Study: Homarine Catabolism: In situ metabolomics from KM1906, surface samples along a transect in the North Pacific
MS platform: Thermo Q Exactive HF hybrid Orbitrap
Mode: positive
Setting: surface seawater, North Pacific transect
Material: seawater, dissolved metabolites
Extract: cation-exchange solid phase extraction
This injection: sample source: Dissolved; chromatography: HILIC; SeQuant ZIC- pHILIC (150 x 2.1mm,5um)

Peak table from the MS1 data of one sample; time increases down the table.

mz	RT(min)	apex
203.956	13.08	3.9e4
318.896	13.08	2.1e4
296.918	13.08	1.7e4
480.862	13.08	1.7e4
178.993	13.12	2.0e4
596.878	13.14	1.6e4
191.988	13.16	5.8e4
90.055	13.16	1.5e4
136.950	13.17	2.8e4
213.970	13.17	1.8e4
159.065	13.17	1.7e4
252.046	13.17	1.6e4
457.880	13.19	2.2e4
423.903	13.19	1.5e4
353.936	13.20	1.5e4
181.011	13.22	1.8e4
404.859	13.22	1.7e4
170.154	13.22	1.6e4
186.149	13.25	1.9e4
435.951	13.25	1.7e4
416.861	13.25	1.6e4
340.267	13.27	2.3e4
105.070	13.28	1.6e4
166.064	13.30	2.2e4
157.028	13.31	2.5e4
227.262	13.31	1.7e4
139.075	13.31	1.6e4
139.050	13.31	1.6e4
364.866	13.31	1.5e4
180.102	13.31	1.5e4
478.865	13.33	7.4e4
547.915	13.34	1.9e4
120.972	13.34	1.8e4
244.947	13.34	1.7e4
140.126	13.34	1.6e4
222.964	13.36	3.6e4
77.039	13.36	3.3e4
218.009	13.36	2.2e4
222.040	13.36	2.1e4
272.143	13.36	1.9e4
322.867	13.38	1.7e4
111.117	13.38	1.6e4
295.972	13.38	1.5e4
582.839	13.39	2.3e4
200.982	13.41	5.0e4
268.893	13.41	2.8e4
73.065	13.41	1.6e4
195.138	13.41	1.6e4
141.074	13.41	1.5e4
140.021	13.42	2.1e4
383.876	13.42	2.1e4
502.881	13.42	2.0e4
124.041	13.42	1.5e4
504.861	13.44	1.7e4
122.006	13.45	3.1e4
212.165	13.47	1.6e4
422.869	13.48	4.7e4
340.348	13.48	1.7e4
185.154	13.48	1.7e4
314.147	13.48	1.7e4
381.880	13.50	1.9e4
322.910	13.52	7.2e4
399.891	13.52	6.4e4
397.915	13.52	4.5e4
402.884	13.52	4.4e4
395.920	13.52	4.2e4
390.964	13.52	3.1e4
393.957	13.52	2.1e4
476.891	13.52	2.1e4
151.096	13.52	1.8e4
477.869	13.52	1.7e4
344.892	13.52	1.6e4
140.143	13.52	1.6e4
248.185	13.52	1.5e4
209.153	13.52	1.5e4
382.877	13.53	7.1e4
469.938	13.53	6.1e4
475.893	13.53	3.4e4
440.906	13.53	2.3e4
358.877	13.53	1.7e4
460.854	13.53	1.7e4
100.040	13.53	1.6e4
186.944	13.55	2.1e4
158.117	13.55	1.5e4
162.929	13.56	6.6e4
142.948	13.56	3.6e4
416.373	13.58	1.5e4
304.899	13.59	3.1e4
473.897	13.59	2.5e4
76.076	13.59	2.3e4
164.930	13.59	2.0e4
210.196	13.59	1.8e4
188.128	13.59	1.8e4
522.872	13.59	1.7e4
169.086	13.59	1.7e4
660.816	13.59	1.5e4
244.933	13.61	1.9e4
66.035	13.61	1.6e4
157.122	13.63	1.5e4
656.845	13.67	2.0e4
596.878	13.67	1.9e4
357.098	13.67	1.9e4
600.849	13.67	1.7e4
224.022	13.67	1.5e4
149.117	13.69	1.7e4
468.942	13.69	1.6e4
267.986	13.70	1.5e4
286.957	13.72	3.6e4
308.939	13.72	3.5e4
456.883	13.72	3.5e4
420.930	13.72	1.9e4
252.144	13.72	1.7e4
124.041	13.72	1.5e4
106.053	13.74	1.7e4
77.039	13.77	3.2e4
364.935	13.77	2.2e4
436.342	13.78	1.5e4
444.003	13.78	1.5e4
256.165	13.80	1.6e4
353.936	13.80	1.6e4
451.928	13.80	1.5e4
262.938	13.81	3.0e4
329.018	13.81	1.6e4
268.947	13.83	8.6e4
309.973	13.83	3.4e4
321.967	13.83	3.2e4
319.107	13.83	2.7e4
448.958	13.83	2.5e4
387.938	13.83	2.0e4
414.929	13.83	2.0e4
356.280	13.83	1.7e4
121.101	13.83	1.6e4
524.904	13.84	4.3e4
270.041	13.84	4.2e4
364.027	13.84	4.0e4
465.985	13.84	3.4e4
362.993	13.84	1.7e4
230.175	13.84	1.5e4
313.983	13.86	4.1e4
642.873	13.86	2.3e4
241.003	13.86	1.9e4
384.403	13.86	1.8e4
274.932	13.86	1.7e4
111.117	13.86	1.5e4
318.939	13.88	5.6e4
602.881	13.89	4.3e4
471.943	13.89	1.6e4
542.914	13.91	4.3e4
157.122	13.91	1.5e4
256.165	13.92	1.6e4
214.984	13.95	1.6e4
186.149	13.95	1.5e4
500.890	13.97	2.0e4
518.901	13.97	1.9e4
288.289	13.97	1.6e4
227.200	13.97	1.5e4
362.928	13.97	1.5e4
398.913	13.99	2.5e4
378.862	13.99	2.2e4
321.914	13.99	2.0e4
582.839	13.99	1.8e4
451.928	13.99	1.8e4
547.916	13.99	1.7e4
360.180	13.99	1.7e4
323.910	13.99	1.7e4
344.892	13.99	1.7e4
220.925	14.00	3.1e4
244.933	14.00	1.9e4
107.967	14.00	1.7e4
502.881	14.00	1.6e4
600.849	14.00	1.6e4
172.097	14.00	1.5e4
504.861	14.00	1.5e4
578.868	14.02	2.1e4
130.061	14.02	1.7e4
268.893	14.02	1.5e4
196.941	14.06	2.2e4
230.248	14.06	1.8e4
212.212	14.08	1.7e4
86.097	14.10	2.4e4
107.061	14.10	1.8e4
230.916	14.10	1.7e4
115.087	14.10	1.5e4
156.948	14.11	7.0e4
85.051	14.11	3.4e4
97.051	14.11	2.1e4
159.022	14.11	2.1e4
208.934	14.11	1.9e4
137.057	14.11	1.9e4
149.117	14.11	1.8e4
214.180	14.11	1.5e4
232.985	14.13	1.9e4
109.076	14.13	1.6e4
520.838	14.14	2.5e4
113.046	14.14	1.8e4
224.022	14.14	1.7e4
378.905	14.16	4.4e4
420.877	14.16	4.3e4
184.949	14.16	4.0e4
96.056	14.16	4.0e4
204.913	14.16	3.8e4
180.894	14.16	3.1e4
276.898	14.16	2.2e4
70.041	14.16	1.9e4
144.081	14.16	1.9e4
84.081	14.16	1.5e4
493.900	14.16	1.5e4
239.922	14.17	3.3e4
342.900	14.17	2.8e4
442.860	14.17	2.1e4
306.852	14.17	1.9e4
224.979	14.17	1.8e4
166.916	14.17	1.7e4
179.064	14.17	1.6e4
130.065	14.17	1.6e4
354.026	14.17	1.6e4
228.105	14.17	1.5e4
498.855	14.19	4.4e4
576.832	14.19	2.0e4
111.044	14.19	1.6e4
180.102	14.19	1.5e4
284.870	14.20	6.2e4
300.928	14.20	3.4e4
618.804	14.20	2.4e4
354.051	14.20	1.9e4
135.067	14.20	1.8e4
377.909	14.20	1.7e4
295.973	14.20	1.7e4
124.042	14.20	1.5e4
218.975	14.22	4.5e4
240.956	14.22	4.0e4
144.934	14.22	2.6e4
404.819	14.22	1.8e4
278.862	14.24	3.7e4
502.787	14.24	2.5e4
251.985	14.24	2.1e4
356.279	14.24	1.7e4
314.147	14.24	1.5e4
157.122	14.24	1.5e4
405.913	14.25	2.5e4
450.904	14.25	2.5e4
261.942	14.25	2.1e4
127.087	14.25	1.9e4
285.964	14.27	5.0e4
373.950	14.27	3.1e4
158.912	14.27	2.7e4
497.831	14.27	2.6e4
417.846	14.27	2.1e4
333.968	14.27	2.1e4
371.865	14.27	2.1e4
202.997	14.27	1.8e4
227.265	14.27	1.6e4
606.808	14.27	1.5e4
240.906	14.28	5.6e4
492.876	14.28	3.1e4
722.864	14.28	2.2e4
109.065	14.28	2.0e4
108.045	14.28	1.8e4
412.891	14.28	1.8e4
607.870	14.30	3.3e4
445.948	14.30	2.7e4
281.008	14.30	2.4e4
335.910	14.30	2.0e4
375.929	14.30	1.9e4
211.005	14.30	1.7e4
259.928	14.30	1.7e4
153.957	14.30	1.5e4
229.199	14.30	1.5e4
179.010	14.31	4.5e4
212.165	14.31	2.0e4
604.911	14.31	2.0e4
215.961	14.31	1.5e4
223.977	14.33	5.9e4
77.039	14.33	4.3e4
254.973	14.33	1.8e4
235.950	14.34	6.7e4
60.058	14.34	4.8e4
330.954	14.34	1.8e4
601.853	14.34	1.8e4
136.076	14.34	1.5e4
827.946	14.36	2.4e4
597.959	14.38	8.4e4
230.995	14.38	6.3e4
602.914	14.38	5.6e4
599.955	14.38	2.6e4
714.950	14.38	1.7e4
593.004	14.39	7.4e4
478.010	14.39	6.1e4
251.991	14.39	5.7e4
487.921	14.39	5.7e4
717.909	14.39	4.5e4
707.998	14.39	4.1e4
481.904	14.39	2.6e4
135.024	14.39	2.6e4
161.059	14.39	2.0e4
595.000	14.39	1.7e4
832.902	14.39	1.7e4
709.994	14.39	1.7e4
120.957	14.39	1.6e4
139.979	14.39	1.6e4
363.015	14.41	6.7e4
712.953	14.41	5.6e4
380.885	14.41	1.6e4
416.373	14.41	1.6e4
482.965	14.42	7.7e4
77.039	14.42	2.9e4
366.909	14.42	2.6e4
250.017	14.42	2.3e4
369.967	14.42	1.9e4
241.003	14.42	1.8e4
675.936	14.42	1.7e4
202.144	14.42	1.7e4
350.944	14.42	1.5e4
292.942	14.44	3.4e4
486.859	14.44	2.2e4
176.962	14.44	1.9e4
372.926	14.46	7.2e4
243.992	14.47	1.6e4
84.058	14.49	1.6e4
166.014	14.50	5.7e4
377.882	14.50	3.9e4
193.002	14.50	2.2e4
612.825	14.50	2.2e4
402.867	14.50	2.1e4
319.879	14.50	1.8e4
195.088	14.50	1.7e4
455.859	14.50	1.5e4
382.837	14.52	8.4e4
340.865	14.52	4.1e4
264.884	14.52	3.6e4
460.815	14.52	2.1e4
493.900	14.52	1.8e4
502.787	14.52	1.8e4
497.831	14.52	1.8e4
340.348	14.52	1.7e4
236.985	14.52	1.6e4
260.001	14.54	6.6e4
338.924	14.54	3.1e4
520.355	14.54	2.9e4
297.897	14.54	2.5e4
224.979	14.54	2.0e4
306.852	14.54	1.9e4
613.848	14.54	1.5e4
284.870	14.55	6.1e4
498.855	14.55	4.8e4
378.905	14.55	4.6e4
139.988	14.55	3.0e4
207.018	14.55	2.7e4
244.024	14.55	2.3e4
377.909	14.55	1.7e4
240.956	14.57	5.3e4
420.877	14.57	4.4e4
239.922	14.57	3.1e4
180.894	14.57	2.9e4
576.832	14.57	2.4e4
618.804	14.57	2.3e4
149.117	14.57	1.9e4
204.913	14.58	5.0e4
156.991	14.58	2.5e4
295.973	14.58	2.2e4
130.061	14.58	1.9e4
442.860	14.58	1.6e4
500.851	14.58	1.5e4
81.045	14.60	4.8e4
300.928	14.60	4.0e4
342.900	14.60	2.3e4
208.934	14.60	2.1e4
338.885	14.60	1.6e4
227.200	14.60	1.5e4
186.952	14.61	2.9e4
520.837	14.61	1.9e4
166.916	14.61	1.9e4
214.984	14.65	1.7e4
230.175	14.65	1.5e4
268.249	14.66	1.6e4
294.952	14.68	4.6e4
153.127	14.70	1.6e4
318.028	14.70	1.6e4
249.185	14.71	1.5e4
335.978	14.73	2.1e4
124.041	14.73	1.9e4
200.968	14.73	1.7e4
195.122	14.73	1.7e4
172.097	14.73	1.7e4
447.347	14.73	1.5e4
136.062	14.74	1.9e4
378.862	14.74	1.8e4
107.061	14.74	1.7e4
144.081	14.74	1.7e4
105.070	14.74	1.5e4
178.986	14.76	2.4e4
70.041	14.76	2.1e4
206.140	14.77	1.9e4
86.097	14.77	1.7e4
234.077	14.79	7.7e4
89.108	14.79	5.6e4
77.039	14.79	3.3e4
275.928	14.79	1.5e4
227.266	14.84	1.5e4
72.045	14.85	1.6e4
